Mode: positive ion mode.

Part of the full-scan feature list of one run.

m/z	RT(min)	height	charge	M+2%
167.989	17.92	1.2e1	-	-
151.948	17.92	1.1e1	-	-
358.813	17.93	4.2e1	-	-
262.859	17.93	3.2e1	-	-
109.020	17.93	1.7e1	-	-
449.782	17.93	1.4e1	-	-
453.780	17.94	3.6e1	-	-
304.890	17.94	3.4e1	-	-
467.765	17.94	1.1e1	-	-
377.786	17.94	9.1e0	-	-
140.958	17.94	3.2e1	-	-
110.520	17.94	2.8e1	-	-
138.998	17.94	2.1e1	-	-
176.968	17.94	1.9e1	-	-
363.792	17.94	1.9e1	-	-
117.938	17.95	2.8e1	-	-
408.784	17.96	3.4e1	-	-
455.774	17.96	2.8e1	-	-
306.858	17.96	1.1e1	-	-
129.956	17.97	2.0e1	-	-
206.434	17.97	1.9e1	-	-
235.953	17.97	1.4e1	-	-
148.469	17.97	1.3e1	-	-
232.951	17.97	1.0e1	-	-
405.804	17.98	2.2e1	-	-
490.737	17.98	1.5e1	-	-
102.013	17.98	9.1e0	-	-
145.979	17.99	2.3e1	-	-
155.990	17.99	2.3e1	-	-
405.794	17.99	2.1e1	-	-
578.684	17.99	1.6e1	-	-
173.952	17.99	1.5e1	-	-
426.846	17.99	1.4e1	-	-
163.993	17.99	1.3e1	-	-
158.000	17.99	1.3e1	-	-
383.848	17.99	1.1e1	-	-
160.961	17.99	9.8e0	-	-
146.977	17.99	2.3e1	-	-
412.768	17.99	1.9e1	-	-
500.777	17.99	1.9e1	-	-
351.877	17.99	1.4e1	-	-
127.458	18.00	1.8e1	-	-
136.463	18.00	1.5e1	-	-
456.770	18.00	1.4e1	-	-
527.687	18.00	1.1e1	-	-
144.983	18.01	3.5e1	-	-
350.865	18.01	3.1e1	-	-
125.965	18.01	2.2e1	-	-
225.896	18.01	1.5e1	-	-
206.429	18.01	1.3e1	-	-
327.855	18.01	9.2e0	-	-
310.849	18.02	4.7e1	-	-
236.945	18.02	2.7e1	-	-
152.997	18.02	1.6e1	-	-
414.745	18.03	5.1e1	-	-
334.874	18.03	5.1e1	-	-
249.384	18.03	2.2e1	-	-
453.784	18.03	2.1e1	-	-
191.927	18.03	1.7e1	-	-
138.995	18.03	1.1e1	-	-
185.961	18.04	4.5e1	-	-
386.828	18.04	4.1e1	-	-
187.958	18.04	1.1e1	-	-
125.472	18.05	2.1e1	-	-
134.475	18.05	2.0e1	-	-
208.937	18.05	1.5e1	-	-
462.735	18.05	9.1e0	-	-
305.867	18.05	4.6e1	-	-
185.921	18.05	3.4e1	-	-
387.815	18.05	1.6e1	-	-
325.328	18.05	1.2e1	-	-
122.968	18.05	9.1e0	-	-
166.450	18.06	9.1e0	-	-
131.932	18.07	1.4e1	-	-
607.638	18.07	1.3e1	-	-
133.972	18.08	2.6e1	1	-
185.918	18.08	1.7e1	-	-
153.005	18.08	1.5e1	-	-
502.733	18.08	1.0e1	-	-
143.963	18.09	3.5e1	-	-
105.960	18.09	9.1e0	-	-
281.328	18.09	8.5e0	-	-
136.461	18.10	1.2e1	-	-
415.756	18.10	2.4e1	-	-
410.774	18.11	3.1e1	-	-
131.972	18.11	2.8e1	-	-
455.765	18.11	2.1e1	-	-
144.984	18.11	1.7e1	-	-
160.972	18.11	1.0e1	-	-
603.608	18.11	8.6e0	-	-
210.921	18.12	2.7e1	-	-
263.869	18.12	2.7e1	-	-
318.781	18.12	1.1e1	-	-
527.701	18.12	1.0e1	-	-
109.017	18.12	9.1e0	-	-
165.449	18.13	4.4e1	-	-
140.958	18.13	2.1e1	-	-
144.935	18.13	1.9e1	-	-
507.734	18.13	1.1e1	-	-
415.760	18.14	2.4e1	-	-
155.994	18.14	1.2e1	-	-
408.783	18.15	2.9e1	-	-
275.895	18.15	2.5e1	-	-
112.957	18.16	3.8e1	-	-
149.949	18.16	1.6e1	-	-
416.753	18.16	1.4e1	-	-
153.946	18.16	1.4e1	-	-
578.645	18.16	9.8e0	-	-
124.955	18.16	9.1e0	-	-
260.871	18.17	1.2e1	-	-
282.858	18.17	9.1e0	-	-
285.893	18.18	1.3e1	-	-
140.963	18.19	2.7e1	-	-
235.873	18.19	1.2e1	-	-
218.867	18.19	1.0e1	-	-
304.890	18.20	2.1e1	-	-
308.859	18.20	1.1e1	-	-
145.938	18.21	4.1e1	-	-
291.859	18.21	2.1e1	-	-
244.867	18.21	1.8e1	-	-
126.973	18.21	1.1e1	-	-
151.952	18.21	1.0e1	-	-
261.868	18.21	1.0e1	-	-
361.791	18.21	1.1e1	-	-
112.017	18.22	1.5e1	-	-
439.775	18.23	9.5e0	-	-
247.873	18.24	1.9e1	-	-
117.964	18.25	1.3e1	-	-
300.889	18.25	9.0e0	-	-
338.842	18.26	5.0e1	-	-
294.853	18.26	1.5e1	-	-
140.956	18.27	1.8e1	-	-
311.851	18.27	1.2e1	-	-
139.020	18.27	1.0e1	-	-
241.882	18.27	2.5e1	-	-
262.859	18.27	1.8e1	-	-
108.962	18.27	9.8e0	-	-
363.797	18.28	2.8e1	-	-
275.881	18.29	1.9e1	-	-
236.949	18.29	1.7e1	-	-
153.946	18.29	1.2e1	-	-
509.724	18.29	9.5e0	-	-
336.883	18.29	8.1e0	-	-
247.867	18.30	1.7e1	-	-
263.865	18.31	3.4e1	-	-
112.957	18.32	2.7e1	-	-
141.002	18.32	1.1e1	-	-
125.471	18.32	9.1e0	-	-
408.783	18.32	3.1e1	-	-
414.753	18.32	3.1e1	-	-
334.873	18.32	2.2e1	-	-
144.934	18.33	1.4e1	-	-
129.956	18.33	8.1e0	-	-
100.934	18.34	1.8e1	-	-
275.888	18.35	1.6e1	-	-
137.968	18.35	1.3e1	-	-
165.446	18.37	1.7e1	-	-
112.962	18.40	2.3e1	-	-
408.789	18.41	2.0e1	-	-
363.794	18.41	1.6e1	-	-
262.858	18.41	9.7e0	-	-
414.747	18.42	2.9e1	-	-
276.899	18.42	1.4e1	-	-
117.959	18.42	1.3e1	-	-
115.964	18.43	2.3e1	-	-
135.950	18.43	2.1e1	-	-
107.952	18.43	1.2e1	-	-
238.950	18.43	1.2e1	-	-
111.967	18.44	2.3e1	-	-
242.889	18.44	9.1e0	-	-
131.971	18.45	1.2e1	-	-
144.987	18.45	8.1e0	-	-
246.863	18.46	4.6e1	-	-
165.445	18.46	8.4e0	-	-
156.968	18.47	1.1e1	-	-
146.939	18.49	2.0e1	-	-
415.759	18.49	9.5e0	-	-
414.738	18.49	2.6e1	-	-
135.946	18.49	2.4e1	-	-
293.848	18.49	1.5e1	-	-
140.994	18.50	1.4e1	-	-
129.959	18.50	9.1e0	-	-
263.863	18.54	2.4e1	-	-
234.941	18.54	1.1e1	-	-
135.948	18.54	3.5e1	-	-
303.895	18.54	1.0e1	-	-
145.930	18.56	4.3e1	-	-
114.968	18.56	3.7e1	-	-
140.997	18.56	1.0e1	-	-
112.960	18.57	1.6e1	-	-
143.963	18.59	4.7e1	-	-
338.837	18.60	1.9e1	-	-
163.944	18.60	1.6e1	-	-
156.970	18.60	1.1e1	-	-
140.959	18.60	1.0e1	-	-
146.941	18.61	2.6e1	-	-
193.925	18.63	2.5e1	-	-
235.871	18.63	1.7e1	-	-
145.932	18.65	4.6e1	-	-
111.969	18.65	1.9e1	-	-
